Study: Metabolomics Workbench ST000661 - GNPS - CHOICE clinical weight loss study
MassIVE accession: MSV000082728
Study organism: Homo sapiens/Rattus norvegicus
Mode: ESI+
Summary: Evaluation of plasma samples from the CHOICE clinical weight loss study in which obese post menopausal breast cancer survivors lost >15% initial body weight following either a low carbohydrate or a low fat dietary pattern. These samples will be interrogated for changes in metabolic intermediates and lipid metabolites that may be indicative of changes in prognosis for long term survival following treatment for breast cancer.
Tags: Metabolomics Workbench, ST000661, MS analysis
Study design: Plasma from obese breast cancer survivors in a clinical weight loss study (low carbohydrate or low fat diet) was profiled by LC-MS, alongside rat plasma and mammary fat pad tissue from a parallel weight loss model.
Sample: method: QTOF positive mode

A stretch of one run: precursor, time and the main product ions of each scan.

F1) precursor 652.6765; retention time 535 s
BEGIN PEAKS
634.6406   100.0,
265.2722   30.4,
264.2689   25.9,
616.6287   12.0,
266.2754   11.8,
283.2814   4.1,
282.2792   3.5,
632.6343   3.3,
604.6316   3.2
END PEAKS

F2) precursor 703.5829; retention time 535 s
BEGIN PEAKS
703.5841   100.0,
685.5795   10.4,
184.0723   6.4,
264.2689   5.7,
475.3752   5.3,
447.3427   3.5,
373.3113   3.1,
447.3746   2.8,
401.3383   2.2,
503.5039   1.9,
509.3155   1.7,
577.5247   1.6,
265.2715   1.6,
161.1320   1.4,
355.2585   1.2,
285.2457   1.2,
313.2746   1.1,
355.3061   1.0,
502.4978   1.0,
447.2985   0.7,
605.4884   0.5,
265.2884   0.5,
247.2130   0.5,
175.1525   0.5,
133.1007   0.5
END PEAKS

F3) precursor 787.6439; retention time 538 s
BEGIN PEAKS
787.6416   100.0,
531.4028   62.8,
575.5021   20.7,
507.4037   19.4,
769.6317   13.4,
184.0736   7.9,
741.5546   2.6,
457.3708   2.3,
770.6313   2.0
END PEAKS

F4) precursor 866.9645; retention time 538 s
BEGIN PEAKS
537.4877   100.0,
575.4669   62.0,
589.4825   62.0,
831.7046   34.0,
815.7117   32.6,
559.4710   22.6,
573.4866   19.7,
277.2160   17.0,
848.7337   15.5,
813.6954   14.1,
261.2212   10.0,
603.4979   8.4,
561.4535   8.3,
797.7018   6.4,
259.2062   4.4,
313.2753   3.7,
333.2431   3.5,
299.2584   3.4,
748.6481   3.4,
243.2110   3.3,
545.4540   3.3,
587.5023   3.1
END PEAKS

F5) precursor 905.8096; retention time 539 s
BEGIN PEAKS
854.7305   100.0,
576.5061   89.8,
614.4860   73.6,
870.7245   67.2,
575.5029   49.3,
590.4860   43.4,
852.7142   37.7,
613.4824   34.5,
887.7519   24.9,
598.4908   24.8,
589.4822   22.7,
632.4962   21.9,
606.4801   15.1,
574.4904   14.6,
597.4869   12.1,
277.2168   12.1,
578.5216   12.0,
770.6360   11.4,
836.7199   10.7,
631.4921   9.7,
730.6042   9.5,
573.4875   8.4,
605.4767   8.0,
577.5170   7.1,
746.5992   6.6,
278.2198   6.3,
261.2216   5.9,
313.2737   5.9,
293.2112   5.5,
596.4742   5.2,
888.7337   5.0,
616.5013   4.3,
588.4680   4.1,
468.3757   4.0,
492.3745   3.9,
467.3736   3.8
END PEAKS

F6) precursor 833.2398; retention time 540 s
BEGIN PEAKS
833.2386   100.0,
355.0703   37.7,
356.0721   24.3,
415.0498   18.4,
589.4772   17.5,
575.4994   11.9,
538.4918   10.5,
590.4855   9.9,
632.5381   9.1,
537.4733   8.4,
342.0167   8.3,
281.0499   7.6,
267.0037   7.4,
401.9752   7.2,
278.2277   6.8,
277.2169   6.8,
601.5113   6.6,
576.4693   6.5,
575.4681   6.5,
282.0528   4.6,
600.5170   4.4,
503.1023   4.1,
533.4258   3.1,
221.0781   2.7,
815.7026   2.6,
814.7037   2.6,
602.5323   2.2,
147.0659   1.6
END PEAKS

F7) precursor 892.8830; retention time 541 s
BEGIN PEAKS
563.5029   100.0,
615.4975   57.8,
841.7276   56.4,
857.7228   53.7,
575.4661   45.8,
839.7092   21.1,
599.5034   21.1,
874.7476   20.7,
601.4816   18.8,
559.4712   16.4,
277.2164   16.3,
589.4814   15.1,
261.2210   8.8,
757.6375   8.4,
561.4877   7.4,
585.4853   6.8,
823.7152   6.8,
573.4882   5.3,
587.4703   4.9,
603.4993   3.8,
493.3878   3.6,
259.2054   3.6,
774.6598   3.4,
733.5942   3.2,
299.2587   3.2,
339.2882   3.0
END PEAKS

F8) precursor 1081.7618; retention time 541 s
BEGIN PEAKS
1081.7675   100.0,
195.0359   67.3,
1063.7532   14.4,
116.9688   5.7
END PEAKS

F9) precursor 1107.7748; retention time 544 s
BEGIN PEAKS
1107.7723   100.0,
195.0365   84.2,
1089.7650   22.6,
811.6392   9.5,
116.9688   7.3
END PEAKS

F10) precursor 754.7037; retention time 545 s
BEGIN PEAKS
754.7033   100.0,
523.4711   27.5,
262.2529   23.7,
495.4374   19.0,
500.4808   16.9,
474.4665   3.7,
264.2700   3.6,
467.4143   3.1,
472.3495   2.6,
575.5012   2.6,
551.5023   2.3,
736.5814   2.0,
473.3608   1.9,
280.2638   1.8,
397.3054   1.8,
474.3710   1.4,
471.3524   1.4,
752.2686   1.4,
411.3100   1.3,
472.4629   1.3,
481.3891   1.2,
752.1893   1.2,
495.4800   1.2,
337.2690   1.1,
380.3032   1.1,
425.3602   1.1,
737.6556   1.0,
509.4175   0.9,
236.2415   0.8
END PEAKS

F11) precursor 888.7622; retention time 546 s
BEGIN PEAKS
888.7585   100.0,
853.7265   52.0,
871.7310   22.9,
575.5023   22.7,
615.4961   21.5,
591.4939   14.0,
589.4805   11.4,
597.4869   9.6,
577.5125   8.7,
870.7223   7.4,
573.4838   6.4,
590.4852   5.4,
788.6731   5.3,
800.6348   4.9,
617.5093   4.8,
601.5167   4.2,
614.4849   3.9,
603.5286   3.6,
588.4691   2.9,
576.5055   2.7,
602.5216   2.5,
835.7192   2.4,
261.2205   2.3,
571.4701   1.9,
195.0368   1.8,
632.4896   1.7,
799.6305   1.7,
277.2178   1.6,
613.4799   1.6
END PEAKS

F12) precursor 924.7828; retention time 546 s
BEGIN PEAKS
924.7690   100.0,
579.5345   12.0,
906.7278   10.4,
836.6414   7.7,
467.3715   2.6,
589.4799   2.5,
617.5130   2.5,
495.4034   2.1,
505.3888   2.1,
907.7401   1.9,
533.4202   1.8,
577.5191   1.3,
605.4775   1.3,
506.3972   1.2,
755.6157   1.2,
633.5103   1.1,
521.4167   1.1,
784.6085   1.0,
873.7527   1.0,
493.3935   1.0,
921.8558   1.0,
534.4268   0.9,
749.6358   0.9,
790.6679   0.9,
754.6027   0.9,
615.4973   0.8,
835.6404   0.8,
889.7583   0.7,
341.3014   0.7,
871.7411   0.7,
671.5093   0.7,
313.2727   0.6,
772.6151   0.6,
277.2183   0.6,
651.5150   0.6,
642.5079   0.5
END PEAKS

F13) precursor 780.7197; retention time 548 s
BEGIN PEAKS
780.7208   100.0,
262.2527   30.9,
500.4813   21.7,
507.4029   13.5,
549.4855   5.7,
521.4569   4.6,
551.5018   4.4,
280.2620   1.7,
577.5117   1.4,
763.6478   1.1
END PEAKS

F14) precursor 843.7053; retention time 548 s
BEGIN PEAKS
843.7074   100.0,
615.4972   45.5,
549.4869   39.0,
561.4498   30.8,
587.4659   30.2,
277.2159   28.8,
589.4805   22.5,
151.1114   1.9,
719.5863   1.7,
259.2056   1.4
END PEAKS

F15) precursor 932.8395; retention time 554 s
BEGIN PEAKS
615.4957   100.0,
881.7551   76.2,
603.5316   69.2,
897.7505   47.1,
599.5005   43.0,
879.7399   33.4,
914.7774   24.8,
797.6627   22.4,
277.2164   20.3,
601.5161   19.6,
613.4819   18.4,
617.5117   18.2,
597.4860   16.2,
863.7458   14.7,
339.2895   13.7,
493.3879   11.9,
261.2216   11.3,
757.6315   10.9,
533.4189   10.7,
531.4030   10.6,
773.6277   7.0,
265.2525   7.0,
814.6890   6.9,
477.3929   6.7,
259.2058   6.2,
475.3778   6.0,
333.2424   5.0,
541.4601   4.8,
515.4082   4.7,
633.5072   4.4,
243.2108   4.2,
587.5017   4.1,
631.4910   4.1,
491.3730   4.0,
559.4702   3.9,
317.2473   3.8
END PEAKS

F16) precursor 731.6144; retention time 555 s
BEGIN PEAKS
731.6140   100.0,
475.3768   14.1,
713.6030   11.5,
401.3405   6.7,
264.2677   6.7,
265.2726   5.0,
503.4977   4.1,
313.2733   2.6,
502.5003   2.4,
671.4556   2.3,
729.3512   1.3,
383.3330   1.2,
419.3558   1.1,
333.1743   0.6,
184.0723   0.6,
135.1193   0.6,
303.2693   0.6,
475.4651   0.6,
389.1980   0.5,
121.1025   0.5
END PEAKS

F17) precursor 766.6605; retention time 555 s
BEGIN PEAKS
766.6640   100.0,
465.3927   29.4,
493.3901   28.6,
577.5175   21.6,
491.4112   17.3,
573.4836   14.9,
467.3752   14.1,
463.3801   10.5,
468.4045   10.1,
467.3983   9.9,
601.5156   8.2,
545.4586   6.9,
575.4943   5.6,
576.4971   5.3,
492.4085   5.0,
519.4375   4.6,
605.5455   4.4,
521.4492   4.3,
547.4622   4.3,
625.5153   4.2,
469.4078   4.1,
549.4691   4.0,
749.6389   3.8,
494.4282   3.5,
517.4257   3.2,
263.2377   3.1,
464.3837   3.0,
466.3940   3.0,
265.2539   2.5,
184.0730   2.4,
489.4058   2.4,
494.4103   2.3,
548.4683   2.3,
522.4521   2.2,
604.5186   2.1,
245.2267   2.0
END PEAKS

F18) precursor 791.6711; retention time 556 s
BEGIN PEAKS
493.3878   100.0,
791.6821   57.6,
577.5175   34.9,
467.3715   34.8,
774.6448   18.6,
606.5485   18.0,
535.4310   7.1,
184.0733   6.2,
605.5416   6.0,
731.6133   6.0,
757.5562   5.8,
576.5056   5.6,
577.5443   5.2,
492.3764   4.3,
773.5765   3.6,
606.5786   3.0
END PEAKS

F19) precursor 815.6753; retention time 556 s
BEGIN PEAKS
815.6815   100.0,
533.4174   35.8,
531.4012   29.2,
603.5317   18.1,
535.4363   11.1,
797.6598   8.6,
184.0736   6.3,
493.4136   4.4,
492.4080   3.4,
494.4174   3.0,
798.6653   2.6,
559.4494   2.0,
517.4174   2.0,
605.5465   1.4,
491.4014   1.4,
601.5106   1.3,
573.4836   1.3,
769.5970   1.3,
532.4081   1.2,
518.4180   1.1,
513.3904   1.1
END PEAKS

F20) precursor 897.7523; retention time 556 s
BEGIN PEAKS
897.7514   100.0,
615.4964   59.5,
879.7415   40.1,
603.5325   39.3,
613.4812   23.7,
617.5109   11.8,
277.2169   7.8,
797.6632   5.9,
757.6327   5.8,
597.4857   3.7,
894.9023   3.0,
559.4706   3.0,
475.3772   2.9,
477.3929   2.9,
339.2900   2.9,
773.6255   2.9,
541.4610   2.8,
631.4916   2.7,
759.6480   2.7,
601.5172   2.6,
614.4852   2.5,
493.3884   2.4,
595.4708   2.4,
616.5012   2.2,
463.3770   2.1,
387.3622   2.0,
531.4034   1.9,
557.4545   1.8
END PEAKS

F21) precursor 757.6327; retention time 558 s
BEGIN PEAKS
757.6308   100.0,
262.2522   10.5,
739.6225   8.0,
501.4846   7.6,
473.3589   7.4,
263.2555   6.7,
500.4811   3.8,
264.2684   3.4,
475.3795   2.5,
503.5012   2.3,
265.2708   2.1,
401.3395   1.6,
399.3286   1.5,
502.4963   1.3,
339.2910   1.1,
341.3062   1.1,
755.2198   1.0,
280.2633   0.7,
417.3343   0.7,
673.5695   0.7,
701.6140   0.6,
519.4987   0.5,
419.3487   0.5,
491.3723   0.5
END PEAKS

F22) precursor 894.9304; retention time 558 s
BEGIN PEAKS
565.5171   100.0,
603.4969   55.6,
589.4812   52.4,
859.7395   38.7,
843.7384   34.8,
876.7625   18.3,
277.2160   17.3,
575.4637   17.2,
573.4850   17.1,
841.7219   16.2,
617.5113   15.7,
587.5016   15.6,
261.2215   10.1,
577.5098   7.4,
601.5180   6.7,
825.7277   5.7,
559.4699   4.8,
578.5191   4.3,
259.2050   4.2,
576.5038   4.2,
602.5169   3.9,
614.4822   3.8,
735.6145   3.7,
638.4850   3.2,
243.2112   3.1
END PEAKS

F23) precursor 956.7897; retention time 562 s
BEGIN PEAKS
956.7942   100.0,
603.5321   28.6,
577.5185   21.9,
921.7519   13.7,
905.7571   13.0,
639.4982   7.2,
903.7466   5.3,
938.7756   4.9,
920.7401   3.8,
601.5207   3.2,
623.5029   2.4,
339.2891   2.4,
637.4819   1.9,
599.5012   1.8,
591.5321   1.7,
641.5094   1.7,
301.2174   1.6,
575.5056   1.4,
477.3589   1.4,
659.5216   1.3,
657.5104   1.3,
939.7695   1.3,
665.5162   1.2,
953.7227   1.2,
605.5459   1.1,
59.0647   1.1,
285.2224   1.1,
621.4869   0.9,
649.5192   0.9,
757.5999   0.9,
629.5392   0.9,
576.5095   0.9,
283.2056   0.9
END PEAKS

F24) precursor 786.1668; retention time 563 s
BEGIN PEAKS
264.2680   100.0,
262.2542   48.4,
502.4999   30.0,
280.2668   18.8,
265.2719   18.6,
500.4847   15.2,
505.5088   14.2,
503.5011   12.6,
782.7391   8.5,
266.2738   6.9,
256.2567   6.0,
281.2681   5.9,
783.2673   5.2,
263.2541   4.4,
504.5002   3.1,
501.5011   3.1
END PEAKS

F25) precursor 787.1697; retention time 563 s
BEGIN PEAKS
603.5302   100.0,
184.0712   77.7,
491.3994   59.2,
601.5175   51.8,
265.2681   49.1,
599.5012   44.3,
491.4223   33.4,
489.3885   32.9,
577.5156   29.0,
489.4175   26.7,
465.4002   26.0,
264.2704   24.5,
771.6487   16.8,
575.5004   14.5,
502.4982   13.5,
264.2773   9.8,
262.2597   4.9
END PEAKS

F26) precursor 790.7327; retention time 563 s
BEGIN PEAKS
492.4126   100.0,
493.4160   94.3,
601.5092   91.9,
773.6550   61.6,
491.4060   58.3,
600.5056   48.3,
603.5234   29.4,
490.3962   23.6,
602.5204   16.6,
494.4271   13.2,
495.4303   12.3,
599.5020   9.7,
489.3934   8.4,
573.4775   6.6,
755.6438   6.0,
575.4948   5.3,
519.4310   4.9,
263.2366   4.3,
517.4193   4.1,
521.4460   4.1,
572.4719   4.0,
788.1663   3.9,
520.4398   3.9,
264.2394   3.7,
574.4880   3.7,
518.4264   3.4
END PEAKS

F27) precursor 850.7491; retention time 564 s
BEGIN PEAKS
850.7407   100.0,
577.4860   17.9,
591.4955   15.6,
537.4870   11.5,
577.5144   10.4,
833.7242   8.9,
551.4722   6.9,
832.7517   5.1,
563.5026   5.0,
576.5037   4.2,
578.5198   4.1,
549.4888   3.5,
563.4718   3.4,
575.5024   3.2,
264.2715   3.1,
605.5106   2.9,
594.5036   2.7,
552.5071   2.7,
619.5408   2.4,
633.5536   2.0,
279.2331   1.9,
262.2529   1.9,
502.4976   1.8,
535.4713   1.7,
579.4998   1.7,
529.4229   1.6,
565.5143   1.5,
603.5357   1.4,
523.4794   1.4,
605.4849   1.4,
593.5258   1.4,
815.6569   1.4,
533.4502   1.3,
553.4276   1.3,
550.4920   1.2,
579.5218   1.1
END PEAKS

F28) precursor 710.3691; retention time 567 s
BEGIN PEAKS
411.3452   100.0,
521.4435   50.0,
409.3335   44.3,
163.1636   21.0,
465.3925   11.8
END PEAKS

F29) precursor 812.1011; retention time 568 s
BEGIN PEAKS
618.0016   100.0,
479.4062   93.3,
477.3932   63.9,
580.5308   40.7,
530.5187   40.4,
503.4162   39.4,
552.5093   39.2,
587.5226   37.6,
578.5213   36.4,
575.5015   35.6,
573.4949   31.4,
263.2538   31.1,
579.5293   30.9,
551.4902   30.1,
601.5227   26.5,
559.4724   25.5,
491.4064   23.9,
496.4138   22.6,
517.4185   21.5,
515.8972   21.2,
601.5474   19.4,
524.4901   18.6,
467.3663   17.5,
184.0757   16.9,
618.0212   16.5,
262.2516   13.1,
441.9786   12.8,
531.4337   12.4,
512.3643   12.2,
495.4085   12.0,
468.3727   11.7,
795.6509   11.4,
442.0019   11.4,
264.2662   11.0,
339.8861   10.0,
587.4991   9.8
END PEAKS

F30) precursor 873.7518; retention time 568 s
BEGIN PEAKS
873.7512   100.0,
617.5125   86.7,
579.5331   79.2,
589.4824   77.4,
855.7404   22.4,
277.2164   20.7,
591.4919   10.1,
616.5016   7.0,
577.5181   5.1,
590.4855   4.1,
749.6291   4.1,
259.2058   3.6,
578.5211   3.5,
533.4219   3.3,
571.4716   2.9,
599.5010   2.8,
505.3878   2.7
END PEAKS
